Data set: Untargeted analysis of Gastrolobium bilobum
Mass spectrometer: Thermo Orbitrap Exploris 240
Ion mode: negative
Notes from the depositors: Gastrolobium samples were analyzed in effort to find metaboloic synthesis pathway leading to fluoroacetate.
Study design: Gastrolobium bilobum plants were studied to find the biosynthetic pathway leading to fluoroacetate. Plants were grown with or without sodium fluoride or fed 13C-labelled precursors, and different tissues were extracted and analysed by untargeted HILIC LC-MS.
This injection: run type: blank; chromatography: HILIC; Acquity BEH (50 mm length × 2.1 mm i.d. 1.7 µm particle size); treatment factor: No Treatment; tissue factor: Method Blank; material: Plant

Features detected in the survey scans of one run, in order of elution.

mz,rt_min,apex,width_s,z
164.9282,2.68,3.1e4,6,-
294.8797,2.68,2.9e4,1,-
126.8810,2.68,1.6e5,8,-
387.8431,2.68,2.9e4,2,-
170.8333,2.69,4.0e4,5,-
156.8948,2.69,3.9e4,11,-
157.8717,2.70,3.1e4,1,-
247.9599,2.70,3.3e4,2,-
92.9201,2.70,3.1e4,1,-
186.8879,2.70,3.0e4,1,-
227.0544,2.70,6.5e4,6,-
114.9899,2.70,3.0e4,1,-
440.8885,2.71,7.7e4,9,-
344.9791,2.71,3.5e4,3,-
518.8314,2.71,1.2e5,12,-
100.9045,2.71,6.5e4,2,-
173.9262,2.71,4.9e4,9,-
226.8012,2.71,3.8e4,1,-
161.0457,2.71,3.5e4,1,-
258.9512,2.71,2.8e4,1,-
182.9985,2.71,1.0e5,1,-
227.0594,2.71,6.8e4,6,-
324.8347,2.71,4.1e4,3,-
212.8817,2.71,4.1e4,5,-
389.8767,2.72,4.0e4,2,-
160.0377,2.72,4.5e4,1,-
189.8890,2.72,3.5e4,1,-
155.8971,2.72,3.4e4,2,-
203.0745,2.72,3.6e4,2,-
80.0016,2.72,3.5e4,1,-
580.8015,2.73,5.6e4,2,-
79.0176,2.73,5.1e4,2,-
145.0394,2.73,3.8e4,2,-
384.8463,2.73,2.9e4,1,-
205.9229,2.73,2.8e4,1,-
68.9959,2.74,9.1e4,2,-
191.9285,2.74,3.3e4,2,-
180.8620,2.74,7.7e4,2,-
182.9778,2.74,1.3e5,5,-
228.9792,2.74,7.6e4,1,-
176.9521,2.74,3.4e4,2,-
186.8880,2.74,3.2e4,2,-
224.8036,2.74,4.9e4,5,-
265.8508,2.74,3.3e4,1,-
147.0187,2.74,3.1e4,2,-
232.9320,2.75,3.8e4,3,-
102.9022,2.75,3.9e4,1,-
168.8363,2.75,3.0e4,2,-
275.9060,2.76,3.9e4,1,-
68.9959,2.76,9.5e4,1,-
100.9049,2.76,7.5e4,4,-
234.7614,2.76,3.5e4,1,-
164.9283,2.76,3.2e4,2,-
203.0741,2.76,3.5e4,3,-
68.9959,2.77,9.8e4,1,-
155.8970,2.77,3.8e4,3,-
227.0594,2.77,7.2e4,5,-
215.8686,2.77,3.8e4,3,-
187.9417,2.77,4.1e4,1,-
192.9284,2.77,4.7e4,2,-
212.8817,2.77,3.7e4,5,-
229.0089,2.78,7.0e4,9,-
136.8721,2.78,4.5e4,2,-
318.9797,2.78,5.3e4,4,-
146.9234,2.78,3.6e4,1,-
112.0153,2.78,3.5e4,1,-
248.9606,2.78,3.4e4,1,-
160.8927,2.78,3.1e4,2,-
100.9051,2.78,6.5e4,3,-
176.9603,2.78,3.5e4,3,-
456.8614,2.79,9.4e4,17,-
337.8761,2.79,3.3e4,3,-
173.9262,2.79,3.5e4,2,-
182.9779,2.79,1.2e5,4,-
68.9960,2.79,9.2e4,3,-
91.0134,2.79,3.5e4,2,-
184.9844,2.79,3.3e4,2,-
91.0097,2.80,7.7e4,2,-
178.8651,2.80,6.6e4,6,-
344.9789,2.80,3.3e4,3,-
327.8323,2.80,3.0e4,2,-
91.0241,2.80,5.4e4,1,-
233.9306,2.80,2.7e4,2,-
180.9788,2.80,4.0e4,3,-
191.0198,2.80,3.1e4,1,-
145.9309,2.80,3.0e4,4,-
289.9372,2.80,2.9e4,1,-
100.9049,2.80,5.7e4,1,-
96.0203,2.80,4.0e4,1,-
82.0285,2.80,3.1e4,2,-
102.9021,2.80,2.9e4,2,-
191.9283,2.81,5.0e4,1,-
79.0176,2.81,4.2e4,3,-
178.9727,2.81,4.2e4,2,-
112.0152,2.81,3.7e4,3,-
232.9318,2.81,4.7e4,5,-
275.9060,2.81,4.5e4,3,-
231.9554,2.81,3.7e4,1,-
408.8229,2.81,3.7e4,1,-
257.9135,2.81,5.0e4,3,-
384.8458,2.81,3.8e4,1,-
362.8753,2.81,3.0e4,1,-
247.9599,2.81,2.9e4,3,-
135.0425,2.82,3.9e4,2,-
82.9719,2.82,3.4e4,3,-
168.8362,2.82,3.3e4,3,-
205.9234,2.82,3.2e4,1,-
118.0159,2.82,3.2e4,1,-
96.0204,2.82,3.1e4,1,-
182.9993,2.82,1.2e5,4,-
182.9801,2.82,1.0e5,1,-
534.8041,2.82,9.3e4,15,-
100.9051,2.82,8.6e4,2,-
229.0089,2.83,6.0e4,2,-
191.9285,2.83,5.7e4,1,-
128.9595,2.83,4.1e4,5,-
195.8947,2.83,4.6e4,3,-
230.7663,2.83,3.9e4,5,-
114.9899,2.83,3.7e4,1,-
384.8460,2.83,3.0e4,2,-
68.9959,2.84,9.6e4,1,-
187.9418,2.84,4.4e4,6,-
387.8420,2.84,3.1e4,2,-
289.9369,2.84,3.3e4,2,-
191.9462,2.84,2.7e4,2,-
206.9662,2.84,4.1e4,2,-
256.9639,2.84,3.8e4,2,-
155.8970,2.84,3.1e4,1,-
146.9350,2.84,4.0e4,3,-
160.8927,2.84,3.7e4,1,-
226.9274,2.84,2.9e4,1,-
160.0377,2.85,4.7e4,4,-
196.8943,2.85,4.0e4,4,-
110.9338,2.85,2.8e4,2,-
376.8124,2.85,5.7e4,9,-
176.9604,2.85,3.9e4,1,-
337.8761,2.85,3.8e4,1,-
275.9061,2.86,3.9e4,2,-
192.9331,2.86,3.5e4,1,-
161.0456,2.86,4.3e4,2,-
168.8754,2.86,4.1e4,4,-
134.9880,2.86,2.9e4,2,-
327.8323,2.86,3.6e4,3,-
215.8686,2.86,2.7e4,2,-
112.9993,2.86,3.8e4,3,-
100.9051,2.87,6.3e4,2,-
96.0204,2.87,4.8e4,2,-
343.8199,2.87,4.4e4,3,-
192.9283,2.87,3.5e4,3,-
80.0016,2.87,6.1e4,4,-
102.9021,2.87,3.6e4,2,-
136.8722,2.87,3.3e4,1,-
349.8668,2.87,2.7e4,1,-
180.9683,2.87,4.6e4,5,-
308.9338,2.87,4.5e4,1,-
188.8939,2.87,3.5e4,1,-
68.9960,2.88,1.1e5,4,-
229.8741,2.88,4.8e4,5,-
182.9991,2.88,1.2e5,3,-
191.0198,2.88,2.9e4,1,-
79.0176,2.88,4.6e4,4,-
192.8901,2.88,3.8e4,3,-
230.9632,2.88,2.8e4,1,-
100.9051,2.88,6.5e4,1,-
203.0737,2.89,3.1e4,2,-
229.0089,2.89,6.6e4,1,-
155.8742,2.89,4.8e4,6,-
224.8035,2.89,4.6e4,4,-
170.8333,2.89,4.5e4,11,-
182.8595,2.89,3.3e4,1,-
144.9433,2.89,8.1e4,6,-
376.8125,2.90,4.6e4,3,-
227.0568,2.90,8.0e4,7,-
135.0425,2.90,4.0e4,2,-
196.8942,2.90,4.9e4,2,-
257.9135,2.90,3.9e4,2,-
159.8938,2.90,3.5e4,1,-
349.8670,2.90,2.9e4,1,-
68.0016,2.91,1.4e5,3,-
147.0187,2.91,3.4e4,1,-
298.8350,2.91,6.3e4,9,-
466.8164,2.91,1.5e5,28,-
280.9383,2.91,1.2e5,10,-
96.0203,2.91,3.8e4,1,-
227.8944,2.91,3.1e4,3,-
230.9625,2.91,2.9e4,1,-
229.0088,2.92,7.3e4,3,-
387.8422,2.92,4.1e4,4,-
102.9021,2.92,3.0e4,1,-
338.8598,2.92,5.1e4,7,-
134.9880,2.92,4.5e4,3,-
353.8489,2.92,1.2e5,10,-
308.8638,2.92,1.1e5,11,-
68.9959,2.92,9.7e4,1,-
146.0346,2.92,7.4e4,5,-
82.9719,2.92,4.0e4,2,-
160.0377,2.92,3.5e4,2,-
184.8898,2.92,3.5e4,2,-
482.7892,2.92,8.3e4,7,-
230.7664,2.92,5.9e4,6,-
114.9899,2.92,2.7e4,1,-
182.9802,2.93,1.4e5,2,-
184.9504,2.93,8.0e4,3,-
192.9283,2.93,4.3e4,2,-
232.9597,2.93,4.0e4,1,-
155.8971,2.93,5.4e4,5,-
82.0285,2.93,3.6e4,1,-
181.9768,2.93,1.7e5,6,-
258.9513,2.93,1.6e5,9,-
96.9696,2.93,7.8e4,7,-
161.0456,2.93,4.4e4,3,-
310.8583,2.93,4.2e4,1,-
182.9994,2.93,1.4e5,3,-
150.9829,2.93,4.7e4,8,-
280.8872,2.93,3.8e4,1,-
257.9548,2.94,1.1e5,6,-
227.0522,2.94,4.3e4,1,-
100.9050,2.94,8.4e4,1,-
208.9770,2.94,8.2e4,3,-
108.9356,2.94,6.7e4,5,-
234.7616,2.94,5.5e4,4,-
289.9367,2.94,4.8e4,2,-
160.8926,2.94,4.0e4,1,-
182.9778,2.94,1.6e5,11,-
202.0724,2.94,4.8e4,2,-
258.9593,2.95,6.1e4,7,-
216.8769,2.95,3.2e4,1,-
75.0087,2.95,1.8e5,40,-
126.9050,2.95,5.0e4,3,-
136.9837,2.95,7.8e4,2,-
231.9552,2.95,7.6e4,8,-
196.8943,2.95,5.1e4,1,-
349.8673,2.95,4.5e4,3,-
184.9929,2.95,1.2e5,3,-
210.9836,2.95,1.1e5,15,-
224.9087,2.96,1.9e5,12,-
188.9330,2.96,1.9e5,23,-
68.9960,2.96,1.3e5,2,-
307.8560,2.96,9.1e4,4,-
179.9812,2.96,7.4e4,7,-
334.8635,2.96,1.3e5,8,-
100.9050,2.96,7.6e4,3,-
102.9021,2.96,3.7e4,1,-
205.9232,2.96,5.0e4,9,-
112.0152,2.96,4.5e4,2,-
192.8902,2.96,4.3e4,2,-
232.9522,2.97,9.1e4,9,-
366.9845,2.97,6.6e4,7,-
202.9610,2.97,5.6e4,4,-
226.8014,2.97,3.3e4,1,-
207.9311,2.97,8.8e4,1,-
210.8841,2.97,6.9e4,12,-
343.8201,2.97,4.4e4,1,-
157.8719,2.97,3.1e4,1,-
102.9488,2.97,1.6e5,4,-
184.8898,2.97,3.7e4,2,-
114.9898,2.97,3.2e4,1,-
159.8868,2.98,9.5e4,8,-
163.0248,2.98,9.3e4,14,-
161.8845,2.98,6.9e4,8,-
166.9937,2.98,1.3e5,17,-
232.7638,2.98,8.7e4,11,-
215.8684,2.98,5.3e4,3,-
173.9262,2.98,4.6e4,1,-
146.9621,2.98,3.4e4,1,-
128.9750,2.99,7.4e4,4,-
168.8362,2.99,3.2e4,2,-
135.0425,2.99,5.0e4,1,-
128.9596,2.99,4.7e4,8,-
96.0204,2.99,4.7e4,2,-
338.8597,2.99,3.6e4,1,-
93.0206,2.99,1.6e5,2,-
346.9783,2.99,1.2e5,10,-
210.9497,2.99,9.0e4,10,-
318.7982,2.99,6.0e4,6,-
191.8553,2.99,5.4e4,4,-
195.8945,3.00,6.5e4,8,-
349.8669,3.00,4.3e4,2,-
68.9960,3.00,1.5e5,3,-
324.9081,3.00,4.2e4,2,-
554.7191,3.00,3.5e4,1,-
174.8650,3.00,8.6e4,10,-
100.9049,3.00,6.9e4,2,-
324.8346,3.00,4.8e4,1,-
230.9984,3.01,1.2e5,6,-
232.9320,3.01,5.3e4,8,-
80.0016,3.01,5.9e4,4,-
180.9685,3.01,3.8e4,1,-
135.0425,3.01,3.0e4,3,-
404.8461,3.01,1.4e5,11,-
214.8799,3.01,1.2e5,10,-
224.8034,3.02,7.4e4,6,-
227.0530,3.02,6.4e4,1,-
178.9574,3.02,5.1e4,3,-
194.9888,3.02,3.8e4,4,-
182.9993,3.02,1.3e5,1,-
82.9719,3.02,4.7e4,4,-
160.0377,3.02,3.9e4,2,-
101.9810,3.02,3.6e4,1,-
227.0595,3.02,7.9e4,4,-
387.8422,3.02,4.3e4,5,-
155.8970,3.02,4.1e4,3,-
146.9619,3.02,3.9e4,2,-
120.0315,3.03,2.0e5,2,-
476.7760,3.03,6.7e4,5,-
126.9050,3.03,5.2e4,4,-
147.0188,3.03,2.9e4,1,-
212.8818,3.03,4.6e4,10,-
116.9286,3.03,4.5e4,1,-
254.9393,3.03,3.7e4,2,-
216.8769,3.04,4.8e4,5,-
264.8817,3.04,4.2e4,1,-
199.0069,3.04,3.9e4,4,-
227.0741,3.04,3.0e4,1,-
168.8755,3.04,5.3e4,4,-
178.9043,3.05,4.2e4,2,-
289.9365,3.05,2.7e4,1,-
68.9960,3.05,1.5e5,6,-
87.0087,3.05,1.3e5,17,-
335.8912,3.05,4.3e4,3,-
168.8362,3.05,3.8e4,3,-
215.8688,3.05,3.5e4,2,-
232.9321,3.05,4.0e4,1,-
172.8305,3.05,2.9e4,2,-
226.8012,3.06,4.1e4,20,-
234.7615,3.06,5.4e4,3,-
229.8742,3.06,4.7e4,6,-
75.0087,3.06,1.7e5,27,-
128.8781,3.06,1.0e5,9,-
100.9050,3.06,5.9e4,2,-
196.8943,3.06,5.8e4,14,-
183.0029,3.06,5.2e4,1,-
168.9895,3.06,5.1e4,7,-
144.9917,3.06,3.5e4,1,-
182.9778,3.07,1.2e5,5,-
384.8460,3.07,5.0e4,7,-
190.8426,3.07,3.6e4,4,-
234.8324,3.07,3.5e4,2,-
304.9136,3.07,3.4e4,2,-
184.9846,3.07,2.9e4,1,-
182.9991,3.07,1.2e5,1,-
195.8944,3.07,5.2e4,2,-
178.8651,3.07,2.8e4,2,-
82.9719,3.08,4.2e4,2,-
340.8357,3.08,8.8e4,6,-
168.8755,3.08,4.8e4,3,-
330.8069,3.08,4.3e4,3,-
191.0198,3.08,3.4e4,3,-
297.9849,3.08,3.1e4,1,-
207.9312,3.08,2.9e4,1,-
271.1662,3.08,2.7e4,1,-
183.0039,3.08,6.2e4,2,-
136.9098,3.08,1.2e5,4,-
232.9322,3.08,4.5e4,1,-
185.8657,3.09,3.0e4,1,-
387.8424,3.09,5.6e4,3,-
310.8579,3.09,4.1e4,2,-
338.8595,3.10,5.1e4,6,-
265.8508,3.10,4.2e4,2,-
366.9845,3.10,4.2e4,4,-
264.8818,3.10,5.2e4,3,-
376.8124,3.10,7.9e4,12,-
227.0614,3.10,4.5e4,2,-
191.9462,3.10,3.4e4,1,-
486.7657,3.10,3.1e4,1,-
195.8948,3.10,2.7e4,1,-
227.0568,3.11,8.0e4,3,-
335.8910,3.11,4.3e4,1,-
259.9185,3.11,3.5e4,1,-
96.0203,3.11,3.3e4,3,-
134.0347,3.11,2.9e4,2,-
182.9987,3.11,1.1e5,2,-
207.0510,3.11,3.5e4,1,-
160.0378,3.11,3.3e4,1,-
178.9042,3.11,3.1e4,3,-
79.0176,3.11,2.7e4,1,-
114.9899,3.11,4.2e4,3,-
378.8094,3.11,4.3e4,3,-
112.0153,3.11,3.9e4,3,-
472.8336,3.12,1.7e5,15,-
228.9792,3.12,7.2e4,3,-
234.8323,3.12,4.5e4,5,-
524.8486,3.12,3.8e4,4,-
362.8750,3.12,3.6e4,6,-
66.0098,3.12,1.0e5,1,-
248.8871,3.12,7.7e4,10,-
121.0394,3.12,3.1e4,2,-
540.8212,3.12,6.3e4,5,-
182.9990,3.13,1.2e5,1,-
353.8487,3.13,3.2e4,1,-
100.9047,3.13,3.1e4,1,-
101.9809,3.13,4.5e4,9,-
417.8544,3.13,3.6e4,1,-
90.0276,3.13,2.7e4,2,-
384.8463,3.13,4.0e4,6,-
190.8425,3.13,4.2e4,1,-
482.7890,3.13,3.2e4,1,-
311.1687,3.14,3.3e4,2,-
308.8635,3.14,3.7e4,2,-
79.0176,3.14,3.2e4,1,-
